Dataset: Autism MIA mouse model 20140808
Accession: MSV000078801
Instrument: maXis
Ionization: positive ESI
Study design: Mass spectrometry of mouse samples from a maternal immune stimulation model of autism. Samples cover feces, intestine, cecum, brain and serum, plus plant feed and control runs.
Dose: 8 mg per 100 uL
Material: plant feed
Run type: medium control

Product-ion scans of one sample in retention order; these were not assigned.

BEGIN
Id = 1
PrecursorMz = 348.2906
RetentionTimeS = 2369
# mass/charge | Relative
348.2882 | 100
346.2582 | 3
324.3529 | 2
312.0352 | 2
339.8138 | 2
185.0956 | 2
200.0778 | 2
265.9204 | 2
122.8549 | 2
245.9295 | 2
334.7767 | 2
181.0494 | 2
272.1349 | 2
346.3011 | 2
END

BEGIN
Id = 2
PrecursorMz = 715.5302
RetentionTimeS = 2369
# mass/charge | Relative
715.5220 | 100
713.4553 | 41
712.4576 | 20
713.5244 | 20
647.5582 | 19
713.3473 | 17
669.4114 | 17
333.2021 | 16
239.1431 | 16
602.3237 | 16
648.5622 | 16
712.4156 | 15
393.9107 | 15
439.3048 | 15
END

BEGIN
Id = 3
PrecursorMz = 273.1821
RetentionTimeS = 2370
# mass/charge | Relative
273.1811 | 100
235.1125 | 12
188.1087 | 11
256.0592 | 11
216.1338 | 11
112.1193 | 10
176.1047 | 10
271.1535 | 10
221.0327 | 9
201.0523 | 9
227.8891 | 9
148.0740 | 8
220.8406 | 8
271.2104 | 8
END

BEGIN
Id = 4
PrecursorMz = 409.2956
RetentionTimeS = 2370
# mass/charge | Relative
409.2937 | 100
407.2377 | 64
371.1644 | 46
341.1623 | 30
333.7512 | 25
407.2788 | 24
273.1931 | 23
406.3071 | 22
386.0279 | 19
407.0451 | 19
291.1888 | 19
376.3143 | 19
291.2329 | 18
349.2647 | 18
END

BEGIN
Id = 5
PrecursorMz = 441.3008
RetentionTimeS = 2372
# mass/charge | Relative
441.2946 | 100
377.2669 | 74
439.2469 | 60
372.2546 | 33
373.2675 | 33
374.2712 | 27
371.1606 | 26
192.0404 | 24
439.1997 | 24
397.2486 | 24
151.0803 | 24
120.8938 | 22
385.1991 | 22
372.9318 | 21
END

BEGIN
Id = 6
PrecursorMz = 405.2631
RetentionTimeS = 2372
# mass/charge | Relative
405.2610 | 100
212.1054 | 20
143.0847 | 19
121.1060 | 19
236.1604 | 17
334.2740 | 17
134.0463 | 17
323.3750 | 17
403.1911 | 17
207.1324 | 17
207.1610 | 17
207.1009 | 16
262.2513 | 16
335.2471 | 16
END

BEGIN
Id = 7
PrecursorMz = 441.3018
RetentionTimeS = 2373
# mass/charge | Relative
377.2620 | 100
371.1627 | 93
373.2660 | 77
142.9388 | 69
439.2460 | 59
359.2741 | 49
287.2038 | 48
217.0056 | 47
211.1448 | 46
316.1587 | 44
327.1162 | 39
438.3036 | 39
354.3109 | 38
354.9967 | 38
END

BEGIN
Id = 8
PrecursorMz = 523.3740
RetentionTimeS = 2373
# mass/charge | Relative
273.1775 | 100
455.2960 | 53
521.3251 | 49
521.3871 | 30
274.1839 | 26
520.3337 | 25
489.3527 | 22
183.7825 | 21
316.2224 | 20
359.2100 | 20
240.0525 | 19
521.2693 | 19
483.3414 | 18
202.0939 | 18
END

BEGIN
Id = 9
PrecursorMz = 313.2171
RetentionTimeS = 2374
# mass/charge | Relative
271.1375 | 100
299.1318 | 83
273.1743 | 82
311.1591 | 82
311.2537 | 82
129.0802 | 64
205.2050 | 56
253.1492 | 54
163.1471 | 51
179.1743 | 49
193.1945 | 48
272.1347 | 48
191.1789 | 47
195.1984 | 47
END

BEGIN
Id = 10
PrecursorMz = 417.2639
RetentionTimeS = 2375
# mass/charge | Relative
417.2604 | 100
348.2927 | 69
415.2437 | 50
226.1239 | 41
352.2855 | 41
217.0792 | 38
349.2856 | 36
400.2438 | 35
129.9834 | 33
345.1729 | 33
415.2812 | 32
188.1031 | 30
343.1472 | 28
137.0591 | 28
END

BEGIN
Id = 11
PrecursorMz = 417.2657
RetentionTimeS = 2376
# mass/charge | Relative
417.2604 | 100
350.2128 | 38
414.2801 | 30
379.3159 | 27
137.0660 | 27
296.7024 | 26
351.2570 | 26
354.2853 | 25
338.1143 | 25
76.0281 | 24
276.2117 | 24
348.2020 | 21
348.2902 | 21
190.0886 | 21
END

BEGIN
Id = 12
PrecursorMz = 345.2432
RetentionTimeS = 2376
# mass/charge | Relative
345.2399 | 100
343.2346 | 66
278.2085 | 42
273.1753 | 39
282.3274 | 36
289.1556 | 36
296.8669 | 34
275.2110 | 33
343.1764 | 33
65.9963 | 31
267.2840 | 31
343.1440 | 28
343.3644 | 22
276.9659 | 21
END

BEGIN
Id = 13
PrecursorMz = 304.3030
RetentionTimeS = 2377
# mass/charge | Relative
304.3025 | 100
212.2347 | 25
163.0505 | 21
302.2369 | 19
129.0666 | 16
173.1084 | 16
198.1830 | 16
212.2012 | 16
236.9976 | 15
213.2368 | 14
162.8347 | 14
289.2571 | 14
211.1537 | 13
181.8866 | 12
END

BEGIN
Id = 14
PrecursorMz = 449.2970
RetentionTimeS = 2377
# mass/charge | Relative
447.3135 | 100
389.2638 | 53
447.3830 | 42
203.1410 | 41
213.1325 | 40
433.2601 | 40
253.8460 | 36
370.8536 | 36
390.2676 | 36
167.0315 | 35
357.1967 | 34
446.3125 | 34
129.9903 | 33
151.9987 | 33
END

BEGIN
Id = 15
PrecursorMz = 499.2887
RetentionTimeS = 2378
# mass/charge | Relative
497.3242 | 100
499.2900 | 64
273.1822 | 55
497.3741 | 42
274.1878 | 30
475.4001 | 28
137.0103 | 20
299.1662 | 19
435.2834 | 19
209.0810 | 17
310.2284 | 17
429.3031 | 17
451.0336 | 16
457.3828 | 16
END

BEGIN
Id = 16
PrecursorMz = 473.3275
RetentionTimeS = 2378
# mass/charge | Relative
471.3338 | 100
473.3310 | 65
223.1184 | 28
121.0166 | 25
403.2839 | 24
407.2738 | 21
305.2495 | 19
149.0971 | 18
315.1628 | 18
457.3826 | 18
466.3983 | 18
171.0110 | 17
193.0868 | 17
118.9968 | 17
END

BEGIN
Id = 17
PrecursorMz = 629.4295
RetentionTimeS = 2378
# mass/charge | Relative
629.4272 | 100
627.4435 | 72
627.4091 | 53
335.2142 | 53
627.5353 | 40
273.1833 | 36
598.8889 | 35
255.2454 | 30
422.2646 | 29
598.3924 | 28
301.2146 | 27
435.9304 | 27
467.8083 | 26
185.1362 | 26
END

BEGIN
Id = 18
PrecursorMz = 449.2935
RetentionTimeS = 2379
# mass/charge | Relative
449.2943 | 100
447.2828 | 40
447.3249 | 29
297.1613 | 22
379.3475 | 21
440.0556 | 21
58.0888 | 20
390.2718 | 20
343.1659 | 19
202.9860 | 19
299.2194 | 19
378.3023 | 18
422.9559 | 18
432.1888 | 18
END

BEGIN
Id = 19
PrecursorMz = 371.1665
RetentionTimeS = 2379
# mass/charge | Relative
369.2491 | 100
369.4308 | 62
371.1655 | 49
368.4240 | 33
212.1146 | 30
273.1596 | 26
126.0254 | 25
356.2184 | 25
369.2901 | 25
188.1033 | 23
368.2500 | 23
328.2475 | 22
219.0443 | 21
275.2840 | 21
END

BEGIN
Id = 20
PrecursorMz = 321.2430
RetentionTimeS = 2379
# mass/charge | Relative
321.2393 | 100
319.2302 | 71
211.0355 | 36
166.0844 | 30
290.2190 | 29
289.2609 | 27
309.2484 | 27
301.2527 | 24
145.0714 | 23
279.2250 | 23
277.2179 | 21
319.2632 | 21
278.1559 | 20
262.2230 | 19
END

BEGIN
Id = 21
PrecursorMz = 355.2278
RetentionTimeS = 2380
# mass/charge | Relative
355.2249 | 100
313.2139 | 20
314.2127 | 16
233.2011 | 11
247.1443 | 10
332.3029 | 10
199.1363 | 9
221.8910 | 9
80.0960 | 8
273.1759 | 8
353.2568 | 8
223.0926 | 8
267.1575 | 8
142.9375 | 8
END

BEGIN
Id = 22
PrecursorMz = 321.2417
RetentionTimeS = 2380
# mass/charge | Relative
321.2412 | 100
319.2270 | 73
319.1441 | 27
257.1619 | 18
252.9753 | 17
319.1963 | 17
184.8846 | 14
186.1280 | 14
283.1403 | 13
221.1598 | 11
137.0592 | 5
298.9406 | 4
END

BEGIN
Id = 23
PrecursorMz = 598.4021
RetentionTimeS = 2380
# mass/charge | Relative
598.3986 | 100
313.2183 | 37
459.1759 | 12
596.3937 | 11
179.0013 | 11
457.3876 | 10
311.2466 | 10
381.2246 | 10
289.1762 | 10
595.3895 | 10
235.0972 | 9
178.0977 | 9
464.3131 | 9
320.2430 | 9
END

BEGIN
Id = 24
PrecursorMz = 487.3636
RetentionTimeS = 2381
# mass/charge | Relative
487.3610 | 100
485.3932 | 26
485.3521 | 21
162.0110 | 19
485.3054 | 19
182.0988 | 17
227.0851 | 17
480.1707 | 17
469.3410 | 16
421.2476 | 16
242.2039 | 15
349.2237 | 15
454.3598 | 15
484.3151 | 15
END

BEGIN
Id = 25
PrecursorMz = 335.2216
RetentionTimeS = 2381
# mass/charge | Relative
335.2175 | 100
333.2408 | 42
309.1993 | 24
333.1513 | 23
226.9622 | 22
195.1041 | 21
153.0525 | 21
309.1259 | 21
325.0696 | 20
248.2148 | 18
240.1498 | 18
279.0388 | 18
255.2104 | 17
108.0460 | 17
END

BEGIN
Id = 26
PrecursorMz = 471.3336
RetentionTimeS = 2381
# mass/charge | Relative
471.3304 | 100
469.2650 | 38
403.2749 | 33
202.1197 | 25
71.8942 | 22
226.9473 | 20
404.2801 | 20
218.1502 | 20
266.9755 | 20
469.3206 | 20
229.2513 | 19
256.1327 | 19
137.0033 | 18
136.9754 | 18
END

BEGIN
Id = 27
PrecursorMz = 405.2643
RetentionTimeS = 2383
# mass/charge | Relative
405.2624 | 100
345.2362 | 55
184.0721 | 38
403.2847 | 37
196.0553 | 28
140.0723 | 25
121.0769 | 23
291.2293 | 22
142.8519 | 21
346.2563 | 21
309.2376 | 20
402.3023 | 20
306.2022 | 20
264.2589 | 19
END

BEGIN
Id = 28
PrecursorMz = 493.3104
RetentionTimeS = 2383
# mass/charge | Relative
493.3052 | 100
240.9147 | 21
491.3750 | 20
188.1058 | 20
263.3157 | 19
428.6726 | 18
444.4302 | 17
490.2953 | 17
340.9218 | 16
491.3256 | 16
277.1017 | 15
490.1457 | 15
252.2987 | 15
450.3452 | 14
END

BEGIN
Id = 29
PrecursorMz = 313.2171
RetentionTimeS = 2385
# mass/charge | Relative
311.2578 | 100
313.2145 | 92
244.2666 | 12
311.1559 | 10
56.0409 | 8
310.2038 | 8
172.1260 | 8
155.1090 | 8
272.1345 | 8
274.1893 | 7
298.2944 | 7
188.7885 | 7
243.9341 | 7
269.7449 | 7
END

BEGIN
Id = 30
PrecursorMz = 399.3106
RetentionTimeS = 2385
# mass/charge | Relative
399.3085 | 100
219.0677 | 34
397.3234 | 32
129.9871 | 18
263.1383 | 13
357.1591 | 13
158.9672 | 13
295.2142 | 12
184.0741 | 12
380.3261 | 12
220.0697 | 11
381.3293 | 11
384.7627 | 11
177.0164 | 10
END

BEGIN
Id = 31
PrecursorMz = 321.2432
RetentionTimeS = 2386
# mass/charge | Relative
321.2403 | 100
319.2247 | 7
125.1005 | 7
319.1538 | 6
306.2581 | 6
154.0433 | 5
56.9004 | 5
319.2899 | 5
226.7556 | 5
137.0755 | 5
165.1246 | 4
259.2073 | 4
137.0965 | 4
278.2122 | 4
END

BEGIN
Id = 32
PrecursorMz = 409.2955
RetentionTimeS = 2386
# mass/charge | Relative
409.2937 | 100
371.1655 | 30
264.2624 | 28
323.1790 | 22
324.2112 | 21
380.1613 | 21
184.0727 | 20
178.1190 | 20
406.3392 | 20
310.2390 | 19
407.2217 | 19
407.3266 | 19
265.2656 | 18
122.0977 | 18
END

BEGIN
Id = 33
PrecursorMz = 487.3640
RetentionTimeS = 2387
# mass/charge | Relative
349.2091 | 100
484.3080 | 65
485.3347 | 55
207.0641 | 49
146.1249 | 41
350.2086 | 40
102.9675 | 39
106.9181 | 39
471.3642 | 39
485.2661 | 39
105.0732 | 38
272.1119 | 37
467.0688 | 37
281.9769 | 36
END

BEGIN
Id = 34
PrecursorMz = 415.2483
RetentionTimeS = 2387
# mass/charge | Relative
415.2446 | 100
349.2105 | 84
413.2761 | 42
177.0244 | 40
137.0662 | 36
233.0766 | 36
151.0415 | 35
344.2278 | 34
99.0894 | 32
345.2286 | 32
170.1590 | 30
236.0375 | 30
367.9713 | 29
244.1642 | 29
END

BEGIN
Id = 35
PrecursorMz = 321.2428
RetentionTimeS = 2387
# mass/charge | Relative
321.2412 | 100
319.2205 | 16
179.1400 | 6
301.1391 | 6
128.0588 | 5
319.1274 | 5
283.0905 | 5
277.2169 | 4
296.9156 | 4
107.0499 | 4
195.1432 | 4
264.1430 | 4
307.1572 | 4
319.2639 | 4
END

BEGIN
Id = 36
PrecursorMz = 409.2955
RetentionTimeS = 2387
# mass/charge | Relative
409.2926 | 100
184.0728 | 28
371.1574 | 14
349.2688 | 13
335.2831 | 11
264.8320 | 9
407.3158 | 9
151.0734 | 9
335.7713 | 9
345.2253 | 8
350.2732 | 8
407.2182 | 8
253.1339 | 8
148.1153 | 8
END

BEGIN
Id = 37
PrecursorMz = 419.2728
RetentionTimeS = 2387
# mass/charge | Relative
349.2065 | 100
417.2730 | 42
241.0510 | 29
419.2707 | 27
334.1641 | 26
216.9272 | 26
311.2666 | 24
350.2107 | 23
136.0855 | 23
417.1948 | 19
228.1327 | 19
416.7616 | 19
191.0638 | 19
162.0897 | 18
END

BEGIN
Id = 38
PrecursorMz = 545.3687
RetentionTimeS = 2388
# mass/charge | Relative
545.3624 | 100
543.3464 | 35
493.3442 | 16
511.3099 | 14
260.1660 | 14
275.1754 | 14
535.9380 | 14
499.2773 | 13
477.8164 | 13
543.2006 | 13
202.9947 | 13
325.1992 | 13
415.2809 | 13
372.1537 | 12
END

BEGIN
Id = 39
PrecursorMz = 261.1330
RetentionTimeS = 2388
# mass/charge | Relative
261.1308 | 100
245.8549 | 22
189.1278 | 22
164.1550 | 18
149.0439 | 16
231.1648 | 15
177.0246 | 15
259.2909 | 13
240.1347 | 11
259.1180 | 11
248.1243 | 8
END

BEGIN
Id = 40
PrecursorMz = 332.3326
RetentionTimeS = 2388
# mass/charge | Relative
332.3308 | 100
251.9012 | 25
176.1075 | 22
323.8018 | 21
240.2687 | 20
287.1643 | 19
129.9882 | 18
197.9707 | 17
221.9773 | 17
241.2779 | 17
184.1176 | 15
313.3158 | 15
330.1713 | 15
153.8633 | 14
END

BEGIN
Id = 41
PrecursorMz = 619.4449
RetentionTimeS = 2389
# mass/charge | Relative
619.4372 | 100
349.2098 | 22
485.1896 | 20
617.4309 | 16
617.3417 | 13
617.3923 | 12
283.1573 | 12
604.6106 | 11
469.2509 | 10
146.1202 | 10
186.1220 | 10
489.3144 | 9
283.2912 | 9
516.5428 | 9
END

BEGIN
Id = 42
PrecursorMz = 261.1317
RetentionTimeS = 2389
# mass/charge | Relative
261.1283 | 100
259.1306 | 20
146.9918 | 16
188.1470 | 16
179.1133 | 14
156.0941 | 13
149.1336 | 13
258.8745 | 10
181.1880 | 10
206.1780 | 8
258.9866 | 7
END

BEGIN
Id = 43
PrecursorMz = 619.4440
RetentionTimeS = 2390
# mass/charge | Relative
619.4384 | 100
349.2113 | 35
350.2135 | 28
485.1834 | 25
340.2095 | 17
616.4764 | 16
616.1273 | 14
369.2386 | 14
617.4298 | 14
152.0625 | 14
173.0691 | 13
448.2369 | 13
151.0828 | 13
349.1713 | 13
END

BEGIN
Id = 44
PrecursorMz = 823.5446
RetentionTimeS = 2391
# mass/charge | Relative
823.5350 | 100
349.2122 | 38
435.1039 | 30
184.0764 | 27
821.5992 | 25
524.8336 | 24
821.5374 | 24
507.3703 | 24
820.5818 | 23
193.1142 | 21
711.4289 | 21
485.1997 | 19
181.0694 | 19
463.2803 | 19
END

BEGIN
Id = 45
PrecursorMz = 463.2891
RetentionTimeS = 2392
# mass/charge | Relative
463.2927 | 100
447.2697 | 42
460.3599 | 39
461.3966 | 35
169.9723 | 35
248.1115 | 33
216.1427 | 32
461.3326 | 30
145.1049 | 29
188.1107 | 29
121.0801 | 28
135.0756 | 28
389.1920 | 27
163.0914 | 27
END

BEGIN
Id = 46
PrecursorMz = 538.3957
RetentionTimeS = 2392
# mass/charge | Relative
137.0584 | 100
389.3404 | 43
391.3520 | 29
536.4303 | 29
473.1320 | 19
197.1068 | 19
420.2319 | 19
498.3484 | 18
130.1627 | 18
350.1612 | 18
536.5799 | 17
268.3195 | 16
442.2864 | 16
163.0685 | 16
END

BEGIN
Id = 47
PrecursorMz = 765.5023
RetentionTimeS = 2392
# mass/charge | Relative
184.0672 | 100
371.1607 | 87
731.0865 | 78
216.1514 | 77
708.0864 | 75
375.2447 | 67
762.5944 | 67
152.8951 | 66
184.0834 | 66
481.2524 | 61
763.6034 | 61
519.5757 | 60
627.4808 | 60
371.1948 | 58
END

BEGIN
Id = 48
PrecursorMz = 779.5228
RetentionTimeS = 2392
# mass/charge | Relative
779.5137 | 100
777.4739 | 46
234.8107 | 39
283.1840 | 33
777.5652 | 31
287.8284 | 29
331.8826 | 27
350.2170 | 26
577.4282 | 26
343.2138 | 25
543.3439 | 25
147.1051 | 24
148.9879 | 24
184.0149 | 24
END

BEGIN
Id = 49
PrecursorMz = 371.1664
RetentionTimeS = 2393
# mass/charge | Relative
371.1644 | 100
369.2567 | 77
363.9159 | 25
369.4231 | 25
199.0974 | 24
368.2695 | 23
222.0899 | 23
368.4565 | 22
329.2251 | 19
368.4171 | 19
120.9008 | 18
334.3005 | 18
369.1636 | 18
256.1363 | 17
END

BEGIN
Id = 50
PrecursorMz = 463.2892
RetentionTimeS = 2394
# mass/charge | Relative
463.2913 | 100
461.3498 | 53
461.2941 | 53
461.3629 | 53
461.2769 | 50
248.1118 | 45
461.3348 | 33
460.7763 | 27
216.1437 | 26
392.2826 | 26
460.2214 | 24
457.6691 | 24
149.0245 | 22
173.0800 | 22
END

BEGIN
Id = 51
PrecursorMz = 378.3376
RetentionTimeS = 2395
# mass/charge | Relative
378.3341 | 100
339.1559 | 32
272.7981 | 23
171.0683 | 22
195.1958 | 21
376.6676 | 20
336.2375 | 19
155.0769 | 18
167.0907 | 18
376.3010 | 18
160.1783 | 17
321.6648 | 17
376.2547 | 17
283.1906 | 16
END

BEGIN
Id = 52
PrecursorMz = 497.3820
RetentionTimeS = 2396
# mass/charge | Relative
497.3816 | 100
495.3229 | 32
495.3539 | 25
435.2828 | 23
432.3026 | 22
475.3954 | 22
412.2501 | 21
220.1465 | 20
435.3202 | 20
324.2454 | 20
382.2972 | 20
434.1176 | 20
283.1939 | 19
365.2636 | 19
END

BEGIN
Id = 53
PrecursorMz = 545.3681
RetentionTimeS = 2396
# mass/charge | Relative
545.3643 | 100
543.3412 | 17
270.2443 | 16
543.4382 | 16
326.3040 | 14
475.4232 | 13
479.1973 | 12
109.0635 | 11
315.2299 | 10
514.4065 | 10
479.3213 | 10
461.1898 | 9
434.9592 | 9
173.0955 | 9
END

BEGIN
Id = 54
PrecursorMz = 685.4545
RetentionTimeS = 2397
# mass/charge | Relative
317.2088 | 100
683.4538 | 85
153.0033 | 39
351.2249 | 28
617.3819 | 26
248.8294 | 26
333.2003 | 26
407.2346 | 24
213.0948 | 23
271.8397 | 23
246.1291 | 23
391.2388 | 23
456.7541 | 23
214.2548 | 21
END

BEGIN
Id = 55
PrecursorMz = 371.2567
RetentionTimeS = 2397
# mass/charge | Relative
371.2564 | 100
369.2640 | 52
368.4326 | 30
139.0849 | 28
168.1079 | 27
329.2394 | 25
121.0780 | 25
150.1385 | 22
241.1899 | 21
275.7299 | 21
288.2134 | 21
187.0791 | 20
132.9253 | 20
136.0390 | 20
END

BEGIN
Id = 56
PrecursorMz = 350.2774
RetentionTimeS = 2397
# mass/charge | Relative
350.2755 | 100
348.2480 | 23
193.9835 | 19
255.7894 | 17
190.9153 | 16
331.2382 | 14
170.1514 | 13
175.1480 | 13
186.0170 | 13
347.9987 | 13
230.1257 | 13
255.1949 | 13
231.9820 | 13
294.2551 | 12
END

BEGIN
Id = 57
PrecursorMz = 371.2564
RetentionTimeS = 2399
# mass/charge | Relative
371.2537 | 100
369.2677 | 19
140.1078 | 11
328.1538 | 10
109.0781 | 10
369.1704 | 10
305.1593 | 9
144.0837 | 8
281.1860 | 8
328.2439 | 8
365.3550 | 8
241.1743 | 8
362.1950 | 8
53.9963 | 8
END

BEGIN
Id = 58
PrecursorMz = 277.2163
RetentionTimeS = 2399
# mass/charge | Relative
277.2132 | 100
254.0635 | 50
169.9673 | 41
134.0858 | 29
151.9645 | 27
151.1124 | 26
158.1109 | 26
171.9741 | 26
237.0562 | 24
203.1221 | 22
238.0678 | 22
275.2774 | 21
214.0104 | 20
222.0393 | 19
END

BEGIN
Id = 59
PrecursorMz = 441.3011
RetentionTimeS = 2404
# mass/charge | Relative
441.3017 | 100
375.2278 | 67
439.3045 | 47
220.1577 | 39
439.2463 | 35
438.9174 | 28
167.0650 | 28
140.1078 | 26
404.3731 | 26
221.1156 | 26
148.0257 | 25
61.8950 | 24
372.2800 | 24
371.1645 | 22
END

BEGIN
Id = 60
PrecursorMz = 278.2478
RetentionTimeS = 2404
# mass/charge | Relative
278.2449 | 100
213.0191 | 18
184.0956 | 18
169.9721 | 17
256.0609 | 17
194.0053 | 17
188.1112 | 17
216.1366 | 16
122.0558 | 16
254.0622 | 16
59.0752 | 15
221.0710 | 15
173.0849 | 14
212.0150 | 13
END

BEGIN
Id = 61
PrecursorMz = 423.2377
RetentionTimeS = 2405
# mass/charge | Relative
423.2337 | 100
421.2336 | 66
421.3310 | 37
215.0910 | 23
407.3297 | 22
420.3456 | 22
133.0520 | 22
189.1356 | 21
241.7705 | 21
136.0782 | 20
420.2891 | 20
341.2082 | 19
382.2736 | 18
341.3662 | 18
END

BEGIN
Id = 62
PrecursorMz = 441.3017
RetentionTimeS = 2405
# mass/charge | Relative
375.2263 | 100
376.2296 | 56
439.2477 | 41
371.1752 | 38
74.0143 | 31
285.1383 | 28
284.0110 | 26
218.1001 | 25
170.1562 | 24
363.3045 | 23
139.1135 | 22
363.2439 | 22
373.1743 | 22
426.3696 | 22
END

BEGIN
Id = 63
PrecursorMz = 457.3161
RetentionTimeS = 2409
# mass/charge | Relative
457.3138 | 100
204.0927 | 14
455.2297 | 13
442.2529 | 12
448.0860 | 12
154.0828 | 12
288.1423 | 12
393.3109 | 12
137.1081 | 11
414.2536 | 11
123.0512 | 10
216.1397 | 10
455.3417 | 10
145.0761 | 10
END

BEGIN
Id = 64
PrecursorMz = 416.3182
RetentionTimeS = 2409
# mass/charge | Relative
413.2639 | 100
349.2127 | 81
375.1945 | 58
158.0833 | 55
204.1580 | 50
291.1481 | 50
124.0571 | 46
123.0600 | 43
85.9691 | 42
350.2393 | 42
158.9634 | 41
207.1100 | 40
383.2623 | 39
413.2897 | 33
END

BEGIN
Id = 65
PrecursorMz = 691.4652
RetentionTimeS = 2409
# mass/charge | Relative
691.4641 | 100
407.2584 | 88
311.2552 | 65
384.3448 | 48
689.5199 | 44
689.4669 | 35
589.7281 | 31
684.6678 | 29
557.3272 | 27
307.1568 | 27
468.2215 | 26
394.7994 | 26
273.1366 | 25
485.3888 | 25
END

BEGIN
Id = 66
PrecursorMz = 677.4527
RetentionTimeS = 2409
# mass/charge | Relative
677.4481 | 100
675.4467 | 54
158.9682 | 38
375.2253 | 33
407.2605 | 32
291.1515 | 29
396.9403 | 29
264.1622 | 27
675.6113 | 26
355.9162 | 26
674.4286 | 26
125.0004 | 24
177.1091 | 24
439.2715 | 24
END

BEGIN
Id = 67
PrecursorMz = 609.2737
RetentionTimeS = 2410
# mass/charge | Relative
609.2687 | 100
521.2574 | 22
559.2281 | 19
226.9522 | 19
504.2397 | 18
550.2505 | 17
607.3969 | 17
533.2411 | 14
236.8876 | 14
577.2504 | 13
532.2391 | 12
158.9664 | 12
350.1312 | 12
218.1561 | 12
END

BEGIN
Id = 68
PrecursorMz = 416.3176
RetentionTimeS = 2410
# mass/charge | Relative
416.3139 | 100
414.2715 | 28
136.0876 | 28
123.0467 | 24
308.2138 | 21
384.2479 | 19
253.1430 | 19
414.2925 | 19
413.2823 | 18
132.0780 | 17
277.2144 | 16
282.8726 | 16
349.1977 | 16
282.1773 | 15
END

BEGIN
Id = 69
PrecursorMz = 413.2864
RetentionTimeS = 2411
# mass/charge | Relative
413.2833 | 100
410.2587 | 77
411.2552 | 51
371.1685 | 43
219.2414 | 34
397.3524 | 34
135.0963 | 29
407.9363 | 29
279.2514 | 28
234.1253 | 26
311.2521 | 26
317.2566 | 25
411.2909 | 25
114.9592 | 23
END

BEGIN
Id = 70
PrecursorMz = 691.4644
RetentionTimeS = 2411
# mass/charge | Relative
691.4568 | 100
407.2585 | 97
689.5215 | 23
445.2526 | 21
337.6613 | 20
687.8002 | 19
266.1474 | 18
409.2462 | 18
689.5605 | 18
476.2909 | 17
194.1191 | 17
308.1580 | 16
383.3245 | 16
435.2412 | 16
END

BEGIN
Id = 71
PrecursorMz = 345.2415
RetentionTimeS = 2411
# mass/charge | Relative
345.2372 | 100
343.1473 | 39
132.0757 | 30
279.1418 | 27
343.3094 | 25
343.1971 | 24
307.2648 | 24
204.1380 | 23
312.2335 | 23
191.1708 | 21
224.9382 | 21
245.1160 | 21
343.2224 | 21
343.2616 | 20
END

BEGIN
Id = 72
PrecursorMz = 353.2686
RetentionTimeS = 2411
# mass/charge | Relative
100.0760 | 100
353.2666 | 98
351.2379 | 35
313.3183 | 28
148.0834 | 27
310.1613 | 27
282.2837 | 27
100.1074 | 26
295.1591 | 26
311.1920 | 26
173.0114 | 25
234.0093 | 25
257.2635 | 25
350.2162 | 25
END

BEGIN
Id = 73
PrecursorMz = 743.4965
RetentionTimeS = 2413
# mass/charge | Relative
743.4876 | 100
407.2576 | 15
297.1789 | 8
360.7311 | 7
333.2569 | 6
677.4833 | 6
75.0824 | 6
356.2931 | 6
639.5093 | 6
287.1233 | 6
336.2007 | 6
361.2392 | 6
388.0074 | 6
362.9217 | 6
END

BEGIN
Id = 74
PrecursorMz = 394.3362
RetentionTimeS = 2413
# mass/charge | Relative
132.1013 | 100
392.2871 | 61
348.3238 | 50
133.1089 | 49
379.2270 | 41
385.3401 | 39
351.1216 | 38
107.0844 | 36
325.2164 | 36
133.0879 | 35
283.2003 | 32
392.3605 | 32
352.1846 | 31
380.2269 | 31
END

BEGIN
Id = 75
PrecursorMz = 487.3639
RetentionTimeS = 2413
# mass/charge | Relative
487.3606 | 100
485.3439 | 26
462.2493 | 13
386.2660 | 11
360.2893 | 11
151.0511 | 10
209.1182 | 10
407.1049 | 10
193.0867 | 10
472.5130 | 10
130.0673 | 9
231.0434 | 9
257.0182 | 9
423.1558 | 9
END

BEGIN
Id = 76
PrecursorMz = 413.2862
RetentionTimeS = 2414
# mass/charge | Relative
413.2846 | 100
410.2641 | 39
371.1623 | 33
411.2614 | 31
273.0245 | 23
411.3050 | 23
238.1596 | 22
372.2181 | 22
169.1795 | 21
144.0930 | 20
291.2734 | 20
411.3618 | 20
352.1995 | 20
256.2567 | 19
END

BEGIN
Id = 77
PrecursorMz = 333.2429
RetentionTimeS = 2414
# mass/charge | Relative
333.2390 | 100
239.2318 | 7
240.2607 | 7
196.0998 | 7
313.2778 | 7
303.2822 | 7
111.1190 | 6
216.8975 | 6
200.1507 | 6
172.1207 | 6
315.2721 | 6
294.3604 | 6
91.0659 | 6
290.1476 | 6
END

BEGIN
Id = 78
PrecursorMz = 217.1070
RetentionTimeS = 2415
# mass/charge | Relative
217.1047 | 100
172.1092 | 36
99.9822 | 35
134.0902 | 31
215.1231 | 30
121.0843 | 23
185.0846 | 18
END

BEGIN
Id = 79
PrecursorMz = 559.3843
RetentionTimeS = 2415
# mass/charge | Relative
559.3840 | 100
173.0756 | 48
135.0940 | 22
301.2869 | 22
175.1109 | 21
556.3552 | 21
542.3886 | 19
280.1261 | 19
288.1251 | 19
513.3871 | 18
557.3600 | 18
244.2696 | 18
369.2197 | 17
382.7014 | 17
END

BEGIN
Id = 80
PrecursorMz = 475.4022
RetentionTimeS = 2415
# mass/charge | Relative
407.2614 | 100
408.2588 | 93
475.3956 | 70
473.4085 | 52
171.0137 | 41
121.0138 | 38
223.1153 | 36
447.2632 | 36
137.0076 | 33
112.8555 | 27
365.2329 | 26
138.0085 | 26
153.0622 | 26
407.0287 | 26
END

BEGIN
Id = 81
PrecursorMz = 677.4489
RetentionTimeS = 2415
# mass/charge | Relative
677.4437 | 100
675.4526 | 78
277.8438 | 32
265.1747 | 32
673.4204 | 31
336.7335 | 30
488.3067 | 28
518.9406 | 28
222.0806 | 26
674.3653 | 25
641.4323 | 24
295.1628 | 23
369.2464 | 23
639.1122 | 23
END

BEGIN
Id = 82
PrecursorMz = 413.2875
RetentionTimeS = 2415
# mass/charge | Relative
411.2695 | 100
413.2924 | 89
410.2600 | 42
411.3080 | 32
292.2349 | 27
249.0928 | 27
371.1503 | 25
117.0563 | 22
258.1163 | 22
375.2962 | 22
177.0878 | 21
411.1804 | 21
345.1026 | 21
411.2207 | 21
END

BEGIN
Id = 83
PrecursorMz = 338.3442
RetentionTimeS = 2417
# mass/charge | Relative
197.1902 | 100
268.1496 | 93
278.2118 | 87
336.2618 | 82
338.3408 | 77
266.1893 | 70
315.0071 | 70
319.2325 | 70
212.7781 | 62
240.1310 | 61
198.1886 | 59
187.0923 | 52
321.3184 | 52
278.1786 | 50
END

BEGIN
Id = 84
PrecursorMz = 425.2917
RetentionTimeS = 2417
# mass/charge | Relative
425.2866 | 100
133.0500 | 27
167.0520 | 23
422.3392 | 22
423.2780 | 22
269.2257 | 19
187.1087 | 19
106.8893 | 18
213.1353 | 17
329.1667 | 17
165.0759 | 16
405.3172 | 16
149.0460 | 15
174.1253 | 15
END

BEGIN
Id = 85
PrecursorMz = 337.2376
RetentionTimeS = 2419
# mass/charge | Relative
337.2358 | 100
198.2194 | 7
335.2072 | 7
335.2511 | 7
181.0828 | 6
272.0887 | 6
150.0602 | 5
147.1218 | 5
335.3005 | 5
321.3221 | 5
225.2066 | 4
226.2076 | 4
284.2992 | 4
250.0133 | 4
END

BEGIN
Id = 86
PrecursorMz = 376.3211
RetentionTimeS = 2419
# mass/charge | Relative
376.3186 | 100
374.3015 | 22
142.0755 | 20
201.0578 | 18
173.1293 | 17
254.3150 | 16
374.2431 | 16
183.1765 | 15
126.0342 | 15
207.1326 | 15
374.7049 | 15
123.0797 | 15
157.1368 | 15
221.1567 | 15
END

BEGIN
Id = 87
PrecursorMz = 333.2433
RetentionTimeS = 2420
# mass/charge | Relative
331.2185 | 100
313.2736 | 89
240.2793 | 66
106.0745 | 62
318.1713 | 58
239.2459 | 55
274.1499 | 54
257.2499 | 53
253.1177 | 48
241.2422 | 47
331.2998 | 47
89.0689 | 46
259.1881 | 45
314.2737 | 43
END

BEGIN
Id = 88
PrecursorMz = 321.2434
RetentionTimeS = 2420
# mass/charge | Relative
321.2414 | 100
319.2244 | 35
188.1032 | 15
194.9458 | 13
214.1180 | 12
319.2595 | 11
287.2218 | 11
104.9162 | 10
229.1489 | 10
104.8714 | 10
110.0691 | 10
319.1477 | 10
277.1714 | 9
243.2637 | 9
END

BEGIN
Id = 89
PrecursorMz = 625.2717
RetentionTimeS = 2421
# mass/charge | Relative
625.2697 | 100
503.2424 | 49
623.4574 | 46
466.2283 | 42
623.3975 | 41
538.2471 | 38
494.2668 | 35
567.2691 | 34
622.4183 | 33
407.2417 | 31
521.2480 | 29
373.2822 | 28
117.0524 | 28
342.2416 | 27
END

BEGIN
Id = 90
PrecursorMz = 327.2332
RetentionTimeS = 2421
# mass/charge | Relative
244.1682 | 100
217.1496 | 78
325.2643 | 73
228.1534 | 54
325.2495 | 52
310.2269 | 51
164.0783 | 49
202.1249 | 44
212.1482 | 44
256.1811 | 43
214.1151 | 42
221.2220 | 42
270.1764 | 42
216.0578 | 41
END

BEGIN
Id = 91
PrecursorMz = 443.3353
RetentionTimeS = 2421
# mass/charge | Relative
443.3314 | 100
188.0701 | 51
441.2997 | 23
205.0987 | 16
170.0658 | 12
132.9895 | 11
109.0990 | 10
440.3564 | 10
95.0606 | 10
359.0264 | 10
218.0183 | 9
159.0931 | 9
309.2172 | 9
378.2832 | 9
END
